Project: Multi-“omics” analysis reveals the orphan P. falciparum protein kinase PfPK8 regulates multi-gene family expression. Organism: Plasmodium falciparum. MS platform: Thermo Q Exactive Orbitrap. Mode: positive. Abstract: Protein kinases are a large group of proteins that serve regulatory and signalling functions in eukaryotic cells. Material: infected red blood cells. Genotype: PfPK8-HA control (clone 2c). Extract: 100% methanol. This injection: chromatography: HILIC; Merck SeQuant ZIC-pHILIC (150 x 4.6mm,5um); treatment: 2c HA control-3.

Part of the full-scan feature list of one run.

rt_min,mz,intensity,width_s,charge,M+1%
4.81,476.250,1.2e7,6,1,36
4.81,470.370,9.2e6,6,1,27
4.81,413.288,4.1e6,6,2,44
4.81,299.221,2.8e6,6,-,-
4.81,485.332,2.6e6,5,-,-
4.81,300.203,2.2e6,7,-,-
4.81,276.728,2.2e6,7,2,39
4.81,358.233,1.9e6,5,-,-
4.81,299.711,1.8e6,5,-,-
4.81,393.223,1.6e6,6,-,-
4.81,231.170,1.5e6,4,-,-
4.81,526.373,1.4e6,6,2,58
4.83,371.265,3.5e6,10,-,-
4.83,243.170,1.7e6,9,-,-
4.87,227.175,5.8e6,21,-,-
4.87,259.165,4.5e6,16,1,16
4.87,87.624,4.1e6,23,-,-
4.87,87.176,1.5e6,14,-,-
4.90,87.400,2.8e6,19,-,-
4.95,462.348,1.5e6,8,2,60
4.97,256.263,2.2e6,70,-,-
4.97,414.234,2.1e6,14,-,-
4.97,87.735,2.1e6,81,-,-
4.98,760.438,3.0e6,64,-,-
4.98,87.400,2.6e6,5,-,-
4.98,660.556,2.3e6,54,1,36
5.00,359.315,7.5e6,62,-,-
5.00,212.095,4.8e6,107,-,-
5.01,376.342,1.5e7,60,1,24
5.01,348.311,1.5e7,62,1,20
5.01,331.284,1.1e7,62,1,20
5.01,638.571,6.9e6,93,-,-
5.01,282.279,6.1e6,80,-,-
5.01,636.556,4.1e6,73,-,-
5.01,284.295,1.9e6,70,-,-
5.04,634.540,3.0e6,70,1,55
5.04,760.702,1.6e6,16,-,-
5.12,87.624,4.0e6,42,-,-
5.12,87.400,2.4e6,5,-,-
5.22,610.540,3.4e6,69,-,-
5.22,87.400,2.5e6,7,-,-
5.23,612.556,9.2e6,89,1,47
5.23,640.586,5.8e6,108,-,-
5.23,360.319,1.9e6,55,-,-
5.23,128.070,1.8e6,35,-,-
5.23,118.086,1.6e6,73,-,-
5.25,639.575,3.3e6,74,-,-
5.25,145.097,1.6e6,69,-,-
5.33,637.559,1.8e6,71,-,-
5.34,791.628,2.5e6,169,-,-
5.36,343.197,2.1e6,35,-,-
5.39,641.590,2.3e6,109,-,-
5.51,341.304,2.2e6,65,-,-
5.58,87.400,2.2e6,19,-,-
5.67,313.273,3.1e6,67,-,-
5.81,87.624,3.4e6,42,-,-
5.89,87.400,1.7e6,10,-,-
6.08,87.400,1.5e6,25,-,-
6.19,87.735,1.4e6,23,-,-
6.34,87.624,2.5e6,39,-,-
6.41,417.197,3.3e6,44,1,19
6.88,874.784,1.8e6,75,-,-
6.95,876.800,1.8e6,78,-,-
7.14,882.606,2.0e6,81,1,48
7.17,130.159,1.4e6,48,-,-
7.23,790.557,3.0e6,74,-,-
7.33,791.561,1.5e6,72,-,-
7.49,817.707,1.5e6,53,-,-
7.62,813.684,1.5e7,35,1,52
7.62,815.698,1.1e7,42,1,50
7.62,787.668,4.5e6,31,1,33
7.62,811.668,2.7e6,29,1,58
7.62,785.652,1.5e6,20,1,36
7.70,731.605,3.5e6,13,1,46
7.71,703.574,3.2e7,10,1,44
7.71,401.264,3.0e6,75,-,-
7.71,215.175,2.9e6,16,1,13
7.71,122.096,2.0e6,14,1,10
7.73,243.170,5.2e6,9,1,14
7.73,675.543,2.6e6,7,1,43
7.73,701.558,2.6e6,8,1,43
7.73,689.559,2.6e6,8,1,47
7.73,195.149,1.8e6,7,2,19
7.74,216.159,3.1e6,7,-,-
7.74,300.290,1.9e6,6,-,-
7.74,230.248,1.4e6,7,1,16
7.76,387.249,8.3e7,6,1,20
7.76,441.343,5.4e6,6,1,13
7.76,329.243,2.3e6,7,1,14
7.76,480.345,2.3e6,7,1,31
7.76,583.323,1.6e6,6,1,22
7.78,453.343,3.5e8,5,1,26
7.78,679.511,3.0e8,5,1,42
7.78,470.370,6.9e7,5,1,27
7.78,696.538,3.8e7,5,1,42
7.78,298.347,6.0e6,6,1,22
7.78,469.338,4.6e6,7,-,-
7.78,522.354,3.4e6,6,1,26
7.78,613.416,3.1e6,6,1,42
7.78,524.370,3.0e6,7,1,29
7.78,601.335,2.6e6,6,1,32
7.78,905.680,2.5e6,3,1,65
7.78,454.294,2.4e6,5,-,-
7.78,442.324,2.4e6,6,1,16
7.78,355.063,2.0e6,6,1,17
7.78,480.308,1.9e6,5,-,-
7.78,711.501,1.8e6,4,-,-
7.78,695.508,1.5e6,4,-,-
7.78,467.324,1.5e6,5,-,-
7.78,113.334,1.4e6,5,-,-
7.79,227.175,4.7e7,5,1,11
7.79,530.282,1.6e7,7,1,29
7.79,453.845,1.6e7,7,1,7
7.79,476.250,1.5e7,7,1,25
7.79,371.265,8.3e6,5,1,18
7.79,242.284,5.7e6,6,1,13
7.79,496.340,4.1e6,6,1,26
7.79,247.166,4.0e6,6,-,-
7.79,231.170,3.2e6,6,-,-
7.79,597.433,2.8e6,4,-,-
7.79,326.378,2.7e6,6,1,19
7.79,151.096,2.6e6,4,-,-
7.79,485.331,2.6e6,5,-,-
7.79,598.416,2.5e6,5,1,53
7.79,636.336,2.1e6,6,1,32
7.79,466.328,2.0e6,7,-,-
7.79,272.196,1.8e6,5,-,-
7.79,701.492,1.8e6,5,-,-
7.79,130.086,1.6e6,6,-,-
7.79,451.328,1.5e6,5,-,-
7.81,332.331,3.1e7,8,1,24
7.81,298.097,8.9e6,7,1,12
7.81,372.249,3.2e6,7,1,21
7.81,348.256,2.3e6,8,2,32
7.81,244.154,1.5e6,8,-,-
7.81,360.362,1.5e6,5,1,30
7.81,520.240,1.5e6,5,1,29
7.82,340.259,1.8e8,6,2,42
7.82,123.055,5.0e6,6,-,-
7.82,302.305,4.3e6,8,1,21
7.82,412.795,2.4e6,6,-,-
7.82,356.254,1.7e6,7,2,31
7.82,189.123,1.7e6,11,-,-
7.84,304.300,9.6e6,23,1,25
7.84,276.728,3.9e6,7,2,38
7.84,299.220,1.9e6,6,-,-
7.84,331.254,1.6e6,6,2,42
7.84,124.039,1.5e6,10,-,-
7.92,747.572,1.6e6,63,1,36
8.21,170.081,5.2e6,11,1,9
8.21,219.134,1.5e6,40,-,-
8.56,302.150,3.3e6,44,-,-
8.64,215.139,2.0e6,51,-,-
8.80,261.088,2.4e6,61,-,-
8.80,239.079,2.2e6,9,-,-
9.14,615.403,6.9e6,15,1,33
9.17,239.131,4.9e6,6,-,-
9.17,239.072,2.3e6,6,-,-
9.18,222.116,2.1e7,14,1,9
9.18,460.214,1.0e7,14,-,-
9.18,239.085,3.7e6,7,-,-
9.20,698.313,2.0e6,12,-,-
9.23,461.217,2.3e6,14,-,-
9.37,239.085,5.9e6,8,-,-
9.42,239.138,3.6e6,10,1,9
9.43,239.079,7.2e6,14,1,7
9.48,477.132,1.7e6,15,1,19
9.48,477.261,1.6e6,8,-,-
9.61,239.131,1.0e7,8,1,8
9.61,477.277,2.4e6,13,-,-
9.62,239.085,6.2e6,6,-,-
9.65,581.296,1.4e6,17,-,-
9.73,239.126,6.2e6,11,-,-
9.73,477.262,1.7e6,16,-,-
9.75,343.197,2.5e6,23,-,-
9.75,477.115,1.5e6,15,-,-
9.80,239.145,2.4e6,20,-,-
9.84,250.180,1.8e6,12,-,-
9.86,477.146,1.6e6,11,-,-
9.86,975.384,1.6e6,70,-,-
9.89,373.233,3.5e6,61,-,-
9.89,258.279,1.6e6,46,1,21
9.98,239.080,1.0e7,12,1,7
9.98,239.138,5.0e6,10,-,-
9.98,477.132,2.3e6,13,1,20
10.01,130.050,4.9e6,22,-,-
10.03,270.315,3.7e6,60,-,-
10.05,418.201,2.4e6,24,1,21
10.09,417.198,1.1e7,24,-,-
10.09,655.296,4.6e6,21,-,-
10.09,508.414,1.7e6,53,-,-
10.14,137.046,6.7e7,11,1,6
10.16,375.144,3.7e6,13,1,18
10.17,137.057,1.5e6,8,-,-
10.22,120.081,2.4e6,13,-,-
10.24,166.086,1.6e7,14,1,11
10.24,404.185,1.5e7,14,1,22
10.30,239.073,5.7e6,21,-,-
10.39,128.070,1.5e6,33,-,-
10.42,239.131,1.9e7,7,1,9
